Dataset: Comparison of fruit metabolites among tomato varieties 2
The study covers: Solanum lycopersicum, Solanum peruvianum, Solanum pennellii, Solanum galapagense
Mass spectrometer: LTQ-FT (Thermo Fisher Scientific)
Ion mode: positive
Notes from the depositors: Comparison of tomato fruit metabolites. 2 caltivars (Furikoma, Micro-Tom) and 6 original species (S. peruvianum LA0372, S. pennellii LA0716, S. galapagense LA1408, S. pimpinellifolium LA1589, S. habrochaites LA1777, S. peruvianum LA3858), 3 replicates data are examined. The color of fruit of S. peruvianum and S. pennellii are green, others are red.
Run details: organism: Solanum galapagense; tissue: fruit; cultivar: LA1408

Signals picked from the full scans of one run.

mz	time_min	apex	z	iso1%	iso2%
266.233	32.91	3.1e4	-	-	-
362.290	32.91	1.3e4	-	-	-
1120.728	32.91	1.2e4	-	-	-
142.097	32.94	4.3e4	-	-	-
228.196	32.97	1.0e5	1	16	-
143.060	32.97	5.7e3	-	-	-
237.187	33.00	6.4e3	-	-	-
228.196	33.03	7.9e4	1	20	-
541.281	33.03	3.3e4	-	-	-
236.178	33.03	5.9e3	-	-	-
379.038	33.05	7.6e4	-	-	-
143.118	33.05	1.1e4	-	-	-
540.620	33.08	9.3e3	-	-	-
377.035	33.08	5.3e3	-	-	-
379.039	33.11	7.6e4	-	-	-
142.098	33.16	5.6e3	-	-	-
377.041	33.19	7.8e4	-	-	-
236.184	33.19	5.7e4	-	-	-
539.617	33.25	9.3e3	-	-	-
610.302	33.25	6.2e3	-	-	-
469.354	33.28	4.1e4	-	-	-
273.076	33.28	2.3e4	-	-	-
609.270	33.31	9.5e4	-	-	-
266.233	33.31	3.6e4	-	-	-
249.206	33.31	3.1e4	-	-	-
382.029	33.31	1.7e4	-	-	-
810.447	33.34	6.3e3	-	-	-
143.118	33.37	1.1e4	-	-	-
780.534	33.40	9.1e3	-	-	-
811.436	33.40	5.7e3	-	-	-
266.232	33.43	5.0e4	-	-	-
810.397	33.43	3.8e4	2	88	-
325.321	33.43	3.6e4	-	-	-
1123.642	33.43	1.3e4	-	-	-
224.186	33.43	1.3e4	-	-	-
1101.662	33.43	1.1e4	-	-	-
222.149	33.46	6.1e4	-	-	-
810.874	33.46	1.1e4	-	-	-
1139.616	33.46	7.1e3	-	-	-
142.097	33.49	4.6e4	-	-	-
378.039	33.49	3.4e4	-	-	-
810.432	33.49	1.5e4	-	-	-
325.322	33.49	1.3e4	-	-	-
207.159	33.49	9.3e3	-	-	-
730.538	33.49	6.2e3	-	-	-
540.938	33.52	1.3e4	-	-	-
266.233	33.58	7.9e4	-	-	-
257.081	33.58	2.3e4	-	-	-
250.209	33.60	9.9e3	-	-	-
469.347	33.60	8.6e3	-	-	-
381.035	33.63	2.5e4	-	-	-
294.264	33.66	2.0e4	-	-	-
249.206	33.69	7.4e4	-	-	-
271.188	33.69	1.7e4	-	-	-
267.236	33.69	1.3e4	-	-	-
541.275	33.69	9.1e3	-	-	-
249.206	33.72	7.8e4	-	-	-
694.401	33.72	2.7e4	-	-	-
659.364	33.72	1.8e4	-	-	-
142.098	33.75	3.7e4	-	-	-
379.038	33.78	8.1e4	-	-	-
1119.725	33.81	2.3e4	-	-	-
759.589	33.81	9.3e3	-	-	-
235.128	33.81	3.8e3	-	-	-
142.097	33.84	4.5e4	-	-	-
273.076	33.84	2.3e4	-	-	-
236.184	33.87	7.4e4	-	-	-
810.397	33.87	3.5e4	-	-	-
381.035	33.87	2.2e4	-	-	-
382.029	33.87	1.8e4	-	-	-
239.212	33.87	1.6e4	-	-	-
1118.688	33.87	1.0e4	-	-	-
780.537	33.90	7.2e3	-	-	-
812.419	33.93	1.1e4	-	-	-
271.188	33.96	4.1e4	-	-	-
545.944	33.96	1.4e4	3	63	-
758.553	33.99	3.0e4	-	-	-
378.046	33.99	1.0e4	-	-	-
236.178	33.99	5.3e3	-	-	-
379.039	34.01	9.0e4	-	-	-
541.281	34.01	3.8e4	-	-	-
336.275	34.01	1.4e4	-	-	-
378.039	34.04	3.7e4	-	-	-
249.204	34.04	2.5e4	-	-	-
541.617	34.04	1.2e4	-	-	-
541.274	34.04	8.3e3	-	-	-
377.043	34.07	6.7e4	-	-	-
766.206	34.07	2.0e4	-	-	-
404.203	34.07	1.9e4	-	-	-
425.136	34.07	1.6e4	-	-	-
995.455	34.10	7.3e4	1	65	18
811.309	34.10	5.5e4	1	37	-
266.229	34.10	2.9e4	-	-	-
621.354	34.10	1.9e4	-	-	-
652.406	34.10	1.7e4	-	-	-
271.188	34.12	8.1e4	-	-	-
762.211	34.12	7.2e4	1	36	86
294.264	34.12	5.8e4	-	-	-
287.162	34.12	3.7e4	-	-	-
280.248	34.12	3.6e4	-	-	-
764.193	34.12	1.1e4	-	-	-
995.427	34.15	1.2e4	-	-	-
377.037	34.15	9.4e3	-	-	-
271.185	34.15	9.2e3	-	-	-
142.097	34.18	3.5e4	-	-	-
266.236	34.18	1.1e4	-	-	-
235.184	34.18	1.0e4	-	-	-
280.248	34.20	3.6e4	-	-	-
376.042	34.20	3.5e4	-	-	-
376.045	34.20	1.5e4	-	-	-
272.191	34.23	1.2e4	-	-	-
380.036	34.23	1.1e4	-	-	-
772.585	34.26	1.1e4	-	-	-
758.585	34.29	1.6e4	-	-	-
1124.642	34.29	6.3e3	-	-	-
379.038	34.36	9.0e4	-	-	-
377.041	34.39	8.3e4	-	-	-
810.398	34.39	3.7e4	-	-	-
607.265	34.39	1.9e4	-	-	-
224.186	34.39	1.5e4	-	-	-
861.358	34.42	8.9e4	1	60	-
294.112	34.42	8.9e4	-	-	-
811.919	34.42	3.6e4	-	-	-
273.076	34.42	2.2e4	-	-	-
818.412	34.42	2.2e4	-	-	-
610.212	34.42	2.0e4	-	-	-
1125.681	34.42	1.8e4	-	-	-
505.177	34.44	2.5e4	-	-	-
142.097	34.59	4.4e4	-	-	-
810.398	34.59	4.1e4	-	-	-
294.264	34.59	1.6e4	-	-	-
308.001	34.64	1.7e4	-	-	-
235.183	34.66	4.0e4	-	-	-
273.076	34.66	1.7e4	-	-	-
540.938	34.66	1.2e4	-	-	-
271.188	34.68	1.4e4	-	-	-
280.248	34.68	9.4e3	-	-	-
266.233	34.71	7.1e4	-	-	-
1119.687	34.71	6.9e3	-	-	-
476.277	34.74	6.7e4	-	-	-
253.088	34.74	1.7e4	-	-	-
198.185	34.74	1.1e4	-	-	-
810.950	34.76	8.1e3	-	-	-
469.354	34.79	4.1e4	-	-	-
142.098	34.79	3.3e4	-	-	-
812.417	34.79	9.4e3	-	-	-
758.599	34.79	7.5e3	-	-	-
810.900	34.82	2.9e4	-	-	-
271.188	34.82	1.6e4	-	-	-
759.589	34.82	1.2e4	-	-	-
609.241	34.82	5.1e3	-	-	-
379.038	34.84	9.2e4	-	-	-
611.276	34.84	5.9e3	-	-	-
353.353	34.87	2.7e4	-	-	-
273.076	34.87	1.8e4	-	-	-
267.236	34.87	1.1e4	-	-	-
235.142	34.87	4.8e3	-	-	-
236.184	34.90	6.7e4	-	-	-
250.209	34.90	9.9e3	-	-	-
811.381	34.90	7.6e3	-	-	-
378.039	34.93	3.5e4	-	-	-
1141.660	34.93	1.1e4	-	-	-
612.208	34.93	7.1e3	-	-	-
142.097	34.95	3.7e4	-	-	-
607.265	34.95	1.3e4	-	-	-
782.561	34.95	9.0e3	-	-	-
748.513	34.95	8.8e3	-	-	-
810.878	34.98	1.0e4	-	-	-
541.613	34.98	9.4e3	-	-	-
309.998	35.01	2.0e4	-	-	-
239.212	35.01	1.5e4	-	-	-
104.166	35.01	8.7e3	-	-	-
249.203	35.01	6.4e3	-	-	-
142.098	35.04	3.9e4	-	-	-
730.539	35.04	1.0e4	-	-	-
917.620	35.04	6.7e3	-	-	-
379.038	35.07	8.5e4	1	8	30
541.275	35.10	1.4e4	-	-	-
810.882	35.13	1.5e4	-	-	-
814.560	35.13	1.1e4	-	-	-
1253.529	35.13	1.0e4	-	-	-
1119.693	35.13	8.0e3	-	-	-
811.437	35.13	6.6e3	-	-	-
249.206	35.16	5.4e4	-	-	-
382.029	35.16	1.6e4	-	-	-
541.617	35.16	1.1e4	-	-	-
1120.727	35.16	9.9e3	-	-	-
1123.713	35.16	6.0e3	-	-	-
1125.684	35.19	1.5e4	-	-	-
249.209	35.19	7.0e3	-	-	-
142.098	35.22	3.4e4	-	-	-
758.508	35.22	5.2e3	-	-	-
381.036	35.25	2.6e4	-	-	-
810.448	35.25	6.2e3	-	-	-
239.212	35.28	9.9e3	-	-	-
609.240	35.28	8.3e3	-	-	-
143.060	35.28	7.5e3	-	-	-
476.277	35.34	5.1e4	-	-	-
253.086	35.34	4.3e4	-	-	-
142.097	35.34	4.0e4	-	-	-
